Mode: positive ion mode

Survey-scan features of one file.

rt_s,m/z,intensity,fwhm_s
927,588.547,7.2e1,20
927,634.625,7.0e1,14
927,532.487,5.3e1,25
927,579.571,4.9e1,10
927,572.513,4.1e1,6
927,245.881,2.3e1,2
927,100.956,2.0e1,4
927,224.989,1.6e1,7
927,556.479,1.3e1,3
928,646.631,6.1e1,8
928,482.475,4.4e1,9
928,664.667,4.1e1,8
928,661.645,3.2e1,6
928,544.476,3.1e1,3
928,703.702,1.4e1,6
928,113.518,1.3e1,7
929,616.573,6.2e1,10
929,145.957,6.0e1,11
929,605.574,4.1e1,5
929,663.666,3.1e1,6
929,680.693,2.8e1,4
929,625.646,2.8e1,6
929,495.479,2.5e1,7
929,497.479,2.5e1,4
929,720.719,2.2e1,5
929,462.412,1.2e1,6
929,565.552,6.1e1,16
929,593.587,4.5e1,10
929,146.979,3.9e1,4
929,518.470,3.4e1,5
929,504.458,3.2e1,7
929,645.607,3.0e1,6
929,692.713,2.5e1,4
929,716.709,2.4e1,6
929,545.476,2.0e1,4
930,512.521,5.9e1,4
930,665.679,3.1e1,4
930,673.639,3.0e1,12
930,573.525,2.3e1,6
930,541.557,3.6e1,5
930,478.443,2.3e1,6
930,440.430,1.6e1,6
931,141.986,6.7e1,4
931,561.511,4.4e1,16
931,547.502,4.3e1,7
931,226.955,3.1e1,8
931,471.328,2.2e1,5
931,183.959,1.6e1,4
931,487.366,1.4e1,8
931,508.491,6.9e1,11
931,610.628,6.6e1,8
931,383.280,3.1e1,8
931,533.487,3.0e1,7
931,615.555,2.6e1,5
931,456.457,2.3e1,12
931,147.949,1.8e1,5
931,444.454,1.2e1,5
932,618.598,7.2e1,6
932,560.515,6.5e1,16
932,586.527,5.1e1,5
932,628.581,4.8e1,7
932,700.668,3.2e1,5
932,659.619,2.6e1,6
932,507.457,2.1e1,4
932,100.961,2.0e1,9
932,101.968,1.6e1,4
932,610.620,7.0e1,8
932,546.497,6.7e1,9
932,607.592,5.1e1,6
932,470.469,3.5e1,14
932,573.509,2.7e1,6
932,682.629,2.7e1,3
932,485.487,1.9e1,5
933,553.549,6.0e1,13
933,542.556,3.6e1,4
933,511.506,3.4e1,8
933,582.592,6.8e1,9
933,638.654,6.7e1,9
933,567.570,6.7e1,12
933,551.538,6.1e1,11
933,672.644,4.8e1,6
933,142.993,4.5e1,5
933,609.623,3.7e1,9
933,730.708,3.0e1,2
933,101.008,3.0e1,7
933,495.471,2.4e1,7
933,516.435,2.0e1,6
934,674.658,4.9e1,16
934,633.616,4.3e1,8
934,141.957,4.1e1,4
934,678.696,3.8e1,8
934,670.627,3.7e1,8
934,101.509,3.5e1,2
934,686.645,3.4e1,5
934,663.653,2.8e1,5
934,654.593,2.2e1,7
934,471.337,1.9e1,8
934,623.618,4.8e1,7
934,644.601,4.5e1,4
934,117.957,1.6e1,5
